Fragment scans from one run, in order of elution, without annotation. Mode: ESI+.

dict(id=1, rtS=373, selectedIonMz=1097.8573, mzs=[739.576, 1097.852, 680.505, 740.574], intensities=[100, 85, 24, 14])

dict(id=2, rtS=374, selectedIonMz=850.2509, mzs=[850.248, 355.069, 371.101, 445.119, 815.214, 429.087, 341.018, 281.050, 503.104, 266.999], intensities=[100, 27, 20, 13, 13, 10, 7, 6, 4, 3])

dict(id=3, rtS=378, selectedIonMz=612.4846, mzs=[612.483, 539.394, 269.102, 477.395, 251.090, 521.382, 223.096, 500.243, 556.299, 225.111], intensities=[100, 40, 25, 14, 14, 9, 8, 6, 5, 5])

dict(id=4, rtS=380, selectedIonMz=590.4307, mzs=[573.403, 590.435, 441.327, 291.237], intensities=[100, 89, 14, 8])

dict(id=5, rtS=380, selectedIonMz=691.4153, mzs=[413.265, 691.417, 301.141], intensities=[100, 37, 29])

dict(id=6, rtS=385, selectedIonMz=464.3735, mzs=[464.377, 74.099, 447.272, 447.329, 302.139, 88.114, 171.142, 149.016], intensities=[100, 39, 9, 9, 6, 5, 4, 4])

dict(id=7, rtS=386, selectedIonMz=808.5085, mzs=[808.506, 721.472, 750.487, 750.457, 184.074], intensities=[100, 23, 6, 2, 2])

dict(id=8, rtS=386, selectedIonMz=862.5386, mzs=[802.488, 715.463, 532.232, 445.206], intensities=[100, 41, 23, 7])

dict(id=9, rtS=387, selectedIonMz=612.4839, mzs=[612.477, 549.447, 539.388, 183.139, 269.103, 251.091, 465.388, 223.095, 279.157, 487.055], intensities=[100, 44, 27, 15, 12, 12, 12, 9, 7, 6])

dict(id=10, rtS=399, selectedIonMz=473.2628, mzs=[473.264, 413.264, 59.063, 301.146, 414.272, 88.112], intensities=[100, 19, 12, 2, 1, 1])

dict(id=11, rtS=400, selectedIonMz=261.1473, mzs=[98.976, 141.015, 158.994, 139.989, 99.977], intensities=[100, 43, 30, 14, 12])

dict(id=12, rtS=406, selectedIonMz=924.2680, mzs=[924.270, 371.100, 355.069, 429.088, 889.227, 445.121, 341.017, 281.051, 503.108, 519.137], intensities=[100, 22, 21, 16, 15, 13, 7, 5, 3, 3])

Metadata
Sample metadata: run type: standard; method: positive mode QTOF lipidomics; material: lipid standard mixture
Study: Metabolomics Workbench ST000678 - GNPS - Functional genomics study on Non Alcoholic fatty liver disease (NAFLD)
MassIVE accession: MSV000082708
